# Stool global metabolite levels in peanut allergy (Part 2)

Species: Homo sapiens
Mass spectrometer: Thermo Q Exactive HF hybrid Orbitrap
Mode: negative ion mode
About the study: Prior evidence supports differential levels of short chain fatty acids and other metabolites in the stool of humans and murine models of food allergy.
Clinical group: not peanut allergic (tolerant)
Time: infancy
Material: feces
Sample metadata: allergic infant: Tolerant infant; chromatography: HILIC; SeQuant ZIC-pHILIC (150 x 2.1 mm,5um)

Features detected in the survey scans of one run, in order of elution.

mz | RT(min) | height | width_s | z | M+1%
309.1094 | 11.65 | 5.9e4 | 17 | - | -
87.0078 | 11.65 | 5.8e4 | 10 | - | -
297.9724 | 11.65 | 5.1e4 | 11 | - | -
131.0453 | 11.68 | 3.2e5 | 14 | - | -
173.0926 | 11.68 | 2.0e5 | 15 | - | -
148.0607 | 11.68 | 1.8e5 | 16 | - | -
93.0336 | 11.68 | 1.7e5 | 27 | - | -
115.0756 | 11.68 | 1.2e5 | 18 | - | -
248.0774 | 11.68 | 9.2e4 | 24 | - | -
255.0547 | 11.68 | 7.4e4 | 10 | - | -
94.9960 | 11.68 | 7.0e4 | 32 | - | -
244.0462 | 11.68 | 6.3e4 | 12 | - | -
123.9015 | 11.68 | 6.0e4 | 6 | - | -
452.1786 | 11.68 | 5.5e4 | 13 | - | -
96.9752 | 11.68 | 5.3e4 | 36 | - | -
188.0669 | 11.68 | 4.8e4 | 13 | - | -
258.0619 | 11.68 | 4.8e4 | 11 | - | -
211.0358 | 11.68 | 4.6e4 | 12 | - | -
205.0171 | 11.68 | 4.2e4 | 7 | - | -
270.0621 | 11.68 | 3.9e4 | 18 | - | -
233.0665 | 11.68 | 3.9e4 | 10 | - | -
240.0511 | 11.71 | 3.6e5 | 13 | 1 | 11
78.9579 | 11.71 | 2.0e5 | 17 | - | -
290.0883 | 11.71 | 6.0e4 | 31 | - | -
207.5796 | 11.71 | 5.9e4 | 14 | - | -
486.1470 | 11.71 | 5.2e4 | 10 | - | -
243.0982 | 11.71 | 5.1e4 | 9 | - | -
154.0502 | 11.71 | 4.6e4 | 10 | - | -
297.0613 | 11.71 | 4.2e4 | 12 | - | -
306.0830 | 11.71 | 4.0e4 | 13 | - | -
246.0439 | 11.73 | 3.4e5 | 14 | 1 | 19
246.0981 | 11.73 | 2.9e5 | 11 | 1 | 18
245.0123 | 11.73 | 1.5e5 | 16 | - | -
307.0670 | 11.73 | 1.4e5 | 13 | - | -
217.0350 | 11.73 | 1.3e5 | 13 | - | -
276.0725 | 11.73 | 1.1e5 | 31 | - | -
202.0028 | 11.73 | 9.3e4 | 16 | - | -
223.0278 | 11.73 | 8.7e4 | 11 | - | -
276.1089 | 11.73 | 8.6e4 | 13 | - | -
255.0622 | 11.73 | 8.3e4 | 12 | - | -
557.1889 | 11.73 | 7.5e4 | 13 | - | -
198.0402 | 11.73 | 6.0e4 | 17 | - | -
176.0557 | 11.73 | 5.9e4 | 17 | - | -
252.0181 | 11.73 | 5.8e4 | 12 | - | -
296.0888 | 11.73 | 4.0e4 | 6 | - | -
401.1299 | 11.73 | 3.8e4 | 7 | - | -
130.0502 | 11.76 | 3.0e5 | 16 | - | -
258.0383 | 11.76 | 2.7e5 | 10 | - | -
147.0423 | 11.76 | 1.9e5 | 12 | - | -
293.0990 | 11.76 | 1.8e5 | 10 | - | -
207.0506 | 11.76 | 1.4e5 | 33 | - | -
121.0287 | 11.76 | 1.4e5 | 21 | - | -
459.1524 | 11.76 | 1.3e5 | 10 | - | -
312.1089 | 11.76 | 1.2e5 | 28 | - | -
114.0552 | 11.76 | 7.6e4 | 17 | - | -
228.0511 | 11.76 | 6.9e4 | 13 | - | -
229.0720 | 11.76 | 6.3e4 | 10 | - | -
188.9621 | 11.76 | 5.7e4 | 9 | - | -
135.0443 | 11.76 | 5.7e4 | 23 | - | -
103.9979 | 11.76 | 5.7e4 | 18 | - | -
261.0615 | 11.76 | 5.5e4 | 19 | - | -
295.0671 | 11.76 | 5.1e4 | 9 | - | -
280.0207 | 11.76 | 4.9e4 | 7 | - | -
235.0652 | 11.76 | 4.7e4 | 8 | - | -
242.0669 | 11.76 | 4.6e4 | 6 | - | -
122.0238 | 11.76 | 4.2e4 | 10 | - | -
132.0374 | 11.78 | 3.3e5 | 18 | - | -
174.0811 | 11.78 | 2.3e5 | 12 | - | -
143.0343 | 11.78 | 1.4e5 | 28 | - | -
280.1038 | 11.78 | 1.3e5 | 14 | - | -
205.0713 | 11.78 | 1.2e5 | 28 | - | -
145.6272 | 11.78 | 9.5e4 | 16 | - | -
253.0562 | 11.78 | 9.5e4 | 14 | - | -
241.0465 | 11.78 | 9.3e4 | 15 | - | -
146.4647 | 11.78 | 9.1e4 | 16 | - | -
75.0076 | 11.78 | 8.4e4 | 12 | - | -
118.0501 | 11.78 | 7.9e4 | 7 | - | -
355.0881 | 11.78 | 7.9e4 | 20 | - | -
99.0443 | 11.78 | 7.2e4 | 11 | - | -
171.0406 | 11.78 | 6.9e4 | 11 | - | -
111.0191 | 11.78 | 6.7e4 | 20 | - | -
162.0479 | 11.78 | 6.1e4 | 17 | - | -
115.0393 | 11.78 | 6.0e4 | 13 | - | -
337.0629 | 11.78 | 5.6e4 | 11 | - | -
229.0351 | 11.78 | 5.5e4 | 19 | - | -
112.0395 | 11.78 | 4.5e4 | 19 | - | -
274.0568 | 11.78 | 4.4e4 | 10 | - | -
77.9468 | 11.78 | 4.4e4 | 7 | - | -
257.0779 | 11.78 | 4.3e4 | 5 | - | -
151.0393 | 11.78 | 4.2e4 | 10 | - | -
242.1510 | 11.78 | 4.2e4 | 7 | - | -
193.0171 | 11.80 | 9.5e4 | 23 | - | -
432.1741 | 11.80 | 9.1e4 | 20 | - | -
175.0373 | 11.80 | 4.8e4 | 11 | - | -
93.0000 | 11.80 | 4.4e4 | 25 | - | -
489.1641 | 11.80 | 4.2e4 | 15 | - | -
162.0401 | 11.80 | 4.1e4 | 11 | - | -
144.9751 | 11.82 | 2.4e5 | 12 | - | -
174.0826 | 11.82 | 2.4e5 | 12 | 2 | 12
311.0997 | 11.82 | 1.1e5 | 16 | - | -
91.0389 | 11.82 | 6.1e4 | 25 | - | -
92.0204 | 11.82 | 5.2e4 | 6 | - | -
94.9632 | 11.82 | 5.1e4 | 11 | - | -
171.0293 | 11.82 | 4.7e4 | 13 | - | -
224.0672 | 11.85 | 1.6e5 | 15 | - | -
357.1189 | 11.85 | 7.7e4 | 14 | - | -
489.1826 | 11.85 | 5.5e4 | 11 | - | -
182.0453 | 11.85 | 5.0e4 | 18 | - | -
166.0537 | 11.87 | 8.9e4 | 16 | - | -
129.0550 | 11.87 | 6.4e4 | 19 | - | -
505.1781 | 11.87 | 5.6e4 | 20 | - | -
133.0384 | 11.87 | 4.8e4 | 17 | - | -
98.9659 | 11.87 | 4.5e4 | 15 | - | -
137.0396 | 11.90 | 1.8e5 | 7 | - | -
301.0656 | 11.90 | 9.1e4 | 11 | - | -
159.0404 | 11.90 | 4.8e4 | 5 | - | -
343.9947 | 11.90 | 4.2e4 | 15 | - | -
93.0178 | 11.90 | 3.9e4 | 24 | - | -
122.0240 | 11.90 | 3.9e4 | 18 | - | -
181.0137 | 11.92 | 2.4e5 | 18 | - | -
173.9982 | 11.92 | 2.4e5 | 18 | - | -
246.0617 | 11.92 | 1.7e5 | 35 | - | -
488.1622 | 11.92 | 8.5e4 | 27 | - | -
114.0552 | 11.92 | 6.8e4 | 17 | - | -
245.0665 | 11.92 | 4.8e4 | 11 | - | -
92.0206 | 11.92 | 4.4e4 | 12 | - | -
174.9855 | 11.92 | 4.3e4 | 28 | - | -
128.0711 | 11.92 | 4.2e4 | 16 | - | -
131.0068 | 11.94 | 1.4e5 | 15 | - | -
131.0605 | 11.94 | 1.1e5 | 22 | - | -
142.0502 | 11.94 | 7.3e4 | 15 | - | -
266.0880 | 11.94 | 6.5e4 | 10 | - | -
160.0609 | 11.96 | 1.5e5 | 27 | - | -
216.0121 | 11.96 | 8.2e4 | 14 | - | -
516.1574 | 11.96 | 7.4e4 | 14 | - | -
115.0392 | 11.96 | 7.2e4 | 12 | - | -
347.1094 | 11.96 | 7.1e4 | 12 | - | -
138.0189 | 11.96 | 6.2e4 | 30 | - | -
114.0188 | 11.96 | 6.2e4 | 23 | - | -
133.0265 | 11.96 | 5.3e4 | 9 | - | -
388.1724 | 11.96 | 5.2e4 | 15 | - | -
178.0435 | 11.96 | 4.6e4 | 8 | - | -
274.1045 | 11.96 | 4.1e4 | 14 | - | -
159.0406 | 11.96 | 4.0e4 | 8 | - | -
132.0561 | 11.98 | 2.4e5 | 12 | - | -
147.0604 | 11.98 | 1.7e5 | 9 | - | -
318.1306 | 11.98 | 9.6e4 | 22 | - | -
115.0029 | 11.98 | 7.2e4 | 11 | - | -
96.9764 | 11.98 | 5.3e4 | 15 | - | -
275.0882 | 11.98 | 5.0e4 | 14 | - | -
123.9013 | 11.98 | 4.8e4 | 26 | - | -
265.0564 | 12.01 | 2.7e5 | 15 | 1 | 12
287.0497 | 12.01 | 1.6e5 | 11 | - | -
234.0441 | 12.01 | 8.5e4 | 11 | - | -
205.0349 | 12.01 | 6.4e4 | 17 | - | -
78.9580 | 12.01 | 5.7e4 | 8 | - | -
148.0447 | 12.01 | 5.2e4 | 6 | - | -
196.0247 | 12.01 | 5.0e4 | 14 | - | -
125.0237 | 12.01 | 5.0e4 | 11 | - | -
134.9604 | 12.01 | 4.2e4 | 17 | - | -
146.0816 | 12.01 | 4.1e4 | 16 | - | -
212.0561 | 12.01 | 4.0e4 | 15 | - | -
121.0287 | 12.03 | 1.3e5 | 18 | - | -
239.0672 | 12.03 | 9.6e4 | 14 | - | -
171.1385 | 12.03 | 8.1e4 | 78 | - | -
225.0264 | 12.03 | 4.3e4 | 10 | - | -
187.9871 | 12.03 | 3.8e4 | 11 | - | -
132.0573 | 12.06 | 2.3e5 | 14 | - | -
147.0620 | 12.06 | 1.6e5 | 13 | - | -
101.0235 | 12.06 | 1.5e5 | 28 | - | -
87.0076 | 12.06 | 9.3e4 | 36 | - | -
315.0392 | 12.06 | 6.4e4 | 14 | - | -
214.0354 | 12.06 | 6.0e4 | 17 | - | -
249.0977 | 12.06 | 4.7e4 | 18 | - | -
304.1150 | 12.06 | 4.7e4 | 24 | - | -
103.0387 | 12.06 | 4.4e4 | 21 | - | -
253.1191 | 12.06 | 4.3e4 | 17 | - | -
202.0354 | 12.08 | 3.4e5 | 12 | - | -
229.0463 | 12.08 | 3.2e5 | 13 | 1 | 8
297.0977 | 12.08 | 1.7e5 | 13 | 1 | 24
189.0511 | 12.08 | 1.6e5 | 15 | 1 | 10
258.1094 | 12.08 | 1.3e5 | 13 | - | -
203.0015 | 12.08 | 1.2e5 | 15 | - | -
111.5072 | 12.08 | 9.9e4 | 10 | - | -
134.0338 | 12.08 | 7.6e4 | 4 | - | -
90.0267 | 12.08 | 6.0e4 | 50 | - | -
256.0574 | 12.08 | 4.2e4 | 13 | - | -
225.0514 | 12.08 | 3.9e4 | 12 | - | -
230.0667 | 12.08 | 3.8e4 | 20 | - | -
198.0404 | 12.10 | 1.7e5 | 12 | - | -
90.9849 | 12.10 | 1.7e5 | 10 | - | -
115.0392 | 12.10 | 8.6e4 | 32 | - | -
260.0234 | 12.10 | 8.0e4 | 27 | - | -
102.0552 | 12.10 | 6.0e4 | 33 | - | -
161.0824 | 12.10 | 3.9e4 | 29 | - | -
452.1789 | 12.10 | 3.8e4 | 12 | - | -
124.0066 | 12.12 | 3.1e5 | 12 | - | -
264.0510 | 12.12 | 6.8e4 | 12 | - | -
168.0297 | 12.12 | 5.2e4 | 13 | - | -
503.1617 | 12.12 | 4.7e4 | 12 | - | -
